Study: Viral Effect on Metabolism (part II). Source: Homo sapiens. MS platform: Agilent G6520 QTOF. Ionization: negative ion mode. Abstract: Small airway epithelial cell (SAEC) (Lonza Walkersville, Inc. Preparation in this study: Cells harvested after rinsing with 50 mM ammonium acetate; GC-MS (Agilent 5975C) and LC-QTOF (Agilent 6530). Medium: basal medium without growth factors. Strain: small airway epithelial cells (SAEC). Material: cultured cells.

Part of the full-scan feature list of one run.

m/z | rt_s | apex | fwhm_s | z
443.090 | 1731 | 1.6e3 | 66 | -
402.995 | 1731 | 1.2e3 | 37 | -
383.118 | 1732 | 1.8e3 | 9 | -
311.168 | 1733 | 1.9e3 | 76 | -
235.048 | 1733 | 1.4e3 | 7 | -
487.286 | 1733 | 1.3e3 | 23 | -
119.137 | 1734 | 1.3e3 | 23 | -
261.058 | 1735 | 1.9e3 | 92 | -
248.051 | 1735 | 1.8e3 | 10 | -
194.983 | 1735 | 1.2e3 | 27 | -
390.251 | 1736 | 2.4e3 | 53 | -
391.236 | 1737 | 1.5e3 | 7 | -
408.281 | 1737 | 1.4e3 | 22 | -
446.270 | 1737 | 1.2e3 | 10 | -
120.036 | 1739 | 3.7e3 | 137 | -
321.206 | 1739 | 1.2e3 | 72 | -
397.136 | 1740 | 1.8e3 | 104 | -
365.238 | 1740 | 1.4e3 | 19 | -
369.104 | 1741 | 1.4e3 | 8 | -
263.102 | 1742 | 1.6e3 | 16 | -
178.987 | 1742 | 1.4e3 | 18 | -
476.315 | 1742 | 1.3e3 | 20 | -
171.103 | 1744 | 1.3e3 | 132 | -
235.043 | 1745 | 1.3e3 | 11 | -
446.276 | 1745 | 1.3e3 | 14 | -
248.053 | 1746 | 1.8e3 | 26 | -
195.034 | 1746 | 1.6e3 | 12 | -
383.121 | 1747 | 1.8e3 | 29 | -
377.190 | 1747 | 1.3e3 | 65 | -
462.277 | 1748 | 1.2e3 | 18 | -
263.041 | 1749 | 2.4e3 | 6 | -
195.039 | 1752 | 1.6e3 | 6 | -
277.054 | 1752 | 1.4e3 | 19 | -
183.008 | 1752 | 1.4e3 | 39 | -
365.246 | 1752 | 1.3e3 | 26 | -
345.001 | 1753 | 2.3e3 | 7 | -
423.095 | 1753 | 1.4e3 | 29 | -
287.045 | 1754 | 1.4e3 | 49 | -
237.091 | 1755 | 1.8e3 | 97 | -
391.243 | 1757 | 1.6e3 | 13 | -
326.021 | 1757 | 1.4e3 | 32 | -
344.995 | 1758 | 2.0e3 | 47 | -
195.036 | 1758 | 1.8e3 | 17 | -
446.272 | 1758 | 1.3e3 | 42 | -
311.169 | 1759 | 2.4e3 | 24 | -
269.248 | 1759 | 2.3e3 | 28 | -
984.989 | 1759 | 1.9e3 | 6 | -
297.153 | 1759 | 1.5e3 | 48 | -
882.999 | 1759 | 1.5e3 | 6 | -
339.201 | 1759 | 1.4e3 | 11 | -
267.229 | 1759 | 1.4e3 | 10 | -
257.237 | 1759 | 1.3e3 | 56 | -
137.027 | 1759 | 1.3e3 | 17 | -
489.298 | 1760 | 1.4e3 | 14 | -
262.077 | 1761 | 1.9e3 | 5 | -
235.047 | 1762 | 1.2e3 | 8 | -
196.997 | 1764 | 2.4e3 | 10 | -
449.286 | 1764 | 2.0e3 | 69 | -
132.998 | 1766 | 3.0e3 | 277 | -
186.975 | 1766 | 1.6e3 | 117 | -
186.976 | 1767 | 1.5e3 | 15 | -
268.154 | 1767 | 1.2e3 | 116 | -
309.008 | 1767 | 1.2e3 | 27 | -
178.985 | 1768 | 1.3e3 | 141 | -
277.057 | 1769 | 1.3e3 | 5 | -
176.930 | 1769 | 1.2e3 | 117 | -
287.101 | 1770 | 1.5e3 | 21 | -
262.075 | 1771 | 2.6e3 | 266 | -
334.144 | 1772 | 1.8e3 | 76 | -
157.032 | 1772 | 1.3e3 | 167 | -
261.059 | 1773 | 1.5e3 | 6 | -
116.999 | 1773 | 1.4e3 | 82 | -
145.034 | 1774 | 1.4e3 | 135 | -
423.096 | 1774 | 1.3e3 | 33 | -
463.288 | 1775 | 1.5e3 | 46 | -
365.241 | 1776 | 1.5e3 | 8 | -
276.049 | 1777 | 1.4e3 | 149 | -
248.051 | 1778 | 2.3e3 | 20 | -
195.040 | 1778 | 1.5e3 | 19 | -
489.300 | 1779 | 1.4e3 | 22 | -
316.064 | 1780 | 1.5e3 | 147 | -
336.898 | 1781 | 1.3e3 | 52 | -
286.102 | 1782 | 2.9e3 | 213 | -
448.263 | 1782 | 2.4e3 | 274 | -
287.100 | 1782 | 1.7e3 | 72 | -
196.996 | 1783 | 2.8e3 | 93 | -
383.120 | 1783 | 2.0e3 | 39 | -
473.289 | 1783 | 1.4e3 | 6 | -
178.046 | 1784 | 1.3e3 | 81 | -
261.058 | 1785 | 2.2e3 | 18 | -
391.237 | 1785 | 1.6e3 | 105 | -
234.049 | 1786 | 1.8e3 | 131 | -
365.245 | 1786 | 1.4e3 | 11 | -
580.963 | 1786 | 1.3e3 | 208 | -
195.036 | 1787 | 1.5e3 | 14 | -
344.994 | 1789 | 2.3e3 | 35 | -
235.044 | 1790 | 1.3e3 | 8 | -
341.030 | 1791 | 2.0e3 | 74 | -
460.294 | 1791 | 1.3e3 | 18 | -
418.247 | 1792 | 1.6e3 | 28 | -
388.134 | 1792 | 1.3e3 | 80 | -
327.016 | 1793 | 2.8e3 | 179 | -
307.013 | 1793 | 2.5e3 | 162 | 1
473.285 | 1793 | 1.9e3 | 19 | -
287.046 | 1793 | 1.2e3 | 15 | -
277.058 | 1793 | 1.2e3 | 6 | -
235.047 | 1794 | 1.6e3 | 38 | -
361.190 | 1795 | 1.6e3 | 86 | -
418.251 | 1795 | 1.4e3 | 208 | -
341.032 | 1797 | 2.0e3 | 19 | -
261.058 | 1799 | 2.1e3 | 74 | -
194.984 | 1802 | 1.4e3 | 27 | -
423.098 | 1802 | 1.3e3 | 11 | -
435.270 | 1804 | 1.3e3 | 22 | -
480.970 | 1806 | 1.6e3 | 90 | -
261.127 | 1806 | 1.4e3 | 88 | -
347.086 | 1806 | 1.2e3 | 58 | -
263.042 | 1807 | 2.6e3 | 91 | -
344.991 | 1807 | 2.2e3 | 28 | -
263.102 | 1808 | 1.9e3 | 64 | -
254.074 | 1808 | 1.3e3 | 18 | -
390.250 | 1809 | 1.9e3 | 37 | -
423.097 | 1809 | 1.4e3 | 97 | -
191.022 | 1810 | 1.6e3 | 16 | -
352.092 | 1812 | 1.3e3 | 6 | -
473.287 | 1813 | 1.7e3 | 13 | -
192.072 | 1814 | 1.9e3 | 7 | -
463.283 | 1814 | 1.4e3 | 6 | -
289.117 | 1814 | 1.4e3 | 10 | -
365.247 | 1814 | 1.3e3 | 15 | -
254.072 | 1815 | 1.2e3 | 9 | -
444.972 | 1818 | 2.0e3 | 82 | -
255.028 | 1819 | 2.4e3 | 7 | -
248.052 | 1819 | 1.8e3 | 14 | -
361.190 | 1819 | 1.5e3 | 66 | -
194.985 | 1820 | 1.4e3 | 16 | -
449.286 | 1821 | 1.5e3 | 46 | -
292.889 | 1821 | 1.2e3 | 9 | -
463.286 | 1822 | 1.2e3 | 38 | -
397.137 | 1823 | 1.6e3 | 66 | -
234.051 | 1824 | 1.6e3 | 29 | -
341.029 | 1825 | 1.9e3 | 173 | -
334.144 | 1825 | 1.7e3 | 143 | -
254.023 | 1825 | 1.4e3 | 57 | -
352.090 | 1825 | 1.3e3 | 16 | -
473.285 | 1826 | 1.7e3 | 76 | -
191.021 | 1826 | 1.4e3 | 55 | -
434.289 | 1828 | 1.8e3 | 116 | -
156.953 | 1828 | 1.4e3 | 8 | -
210.920 | 1831 | 1.6e3 | 21 | -
337.234 | 1832 | 2.4e3 | 193 | -
244.987 | 1833 | 1.3e3 | 18 | -
344.996 | 1835 | 1.6e3 | 25 | -
372.112 | 1835 | 1.2e3 | 30 | -
475.296 | 1836 | 1.3e3 | 15 | -
377.191 | 1836 | 1.2e3 | 36 | -
248.054 | 1837 | 2.2e3 | 26 | -
277.053 | 1837 | 1.2e3 | 22 | -
234.049 | 1838 | 1.9e3 | 23 | -
208.935 | 1839 | 1.6e3 | 46 | -
237.091 | 1839 | 1.6e3 | 61 | -
383.120 | 1839 | 1.4e3 | 87 | -
195.038 | 1840 | 1.6e3 | 18 | -
307.013 | 1841 | 2.3e3 | 68 | -
194.985 | 1841 | 1.4e3 | 49 | -
311.169 | 1842 | 1.7e3 | 145 | -
254.020 | 1842 | 1.2e3 | 8 | -
210.921 | 1842 | 1.2e3 | 12 | -
174.957 | 1843 | 2.4e3 | 110 | -
365.254 | 1845 | 1.5e3 | 11 | -
286.912 | 1845 | 1.3e3 | 75 | -
116.999 | 1846 | 1.3e3 | 30 | -
369.105 | 1847 | 1.5e3 | 10 | -
289.118 | 1849 | 1.3e3 | 7 | -
258.922 | 1850 | 1.8e3 | 85 | -
390.249 | 1850 | 1.7e3 | 55 | -
263.040 | 1852 | 2.8e3 | 7 | -
248.051 | 1853 | 1.9e3 | 16 | -
156.950 | 1853 | 1.7e3 | 47 | -
208.937 | 1853 | 1.6e3 | 10 | -
881.025 | 1853 | 1.4e3 | 687 | -
263.102 | 1855 | 1.6e3 | 47 | -
365.251 | 1856 | 1.4e3 | 12 | -
356.994 | 1856 | 1.2e3 | 124 | -
475.295 | 1858 | 1.3e3 | 30 | -
287.101 | 1859 | 1.4e3 | 13 | -
365.256 | 1860 | 1.4e3 | 18 | -
347.012 | 1860 | 1.2e3 | 64 | -
235.045 | 1862 | 1.5e3 | 46 | -
269.247 | 1863 | 1.8e3 | 217 | -
369.101 | 1863 | 1.4e3 | 15 | -
263.042 | 1864 | 2.8e3 | 17 | -
183.008 | 1864 | 1.6e3 | 266 | -
234.048 | 1867 | 1.8e3 | 29 | -
352.089 | 1867 | 1.5e3 | 22 | -
210.923 | 1867 | 1.4e3 | 47 | -
134.974 | 1867 | 1.4e3 | 108 | -
196.997 | 1868 | 2.0e3 | 41 | -
269.044 | 1868 | 1.9e3 | 63 | -
480.970 | 1868 | 1.5e3 | 86 | -
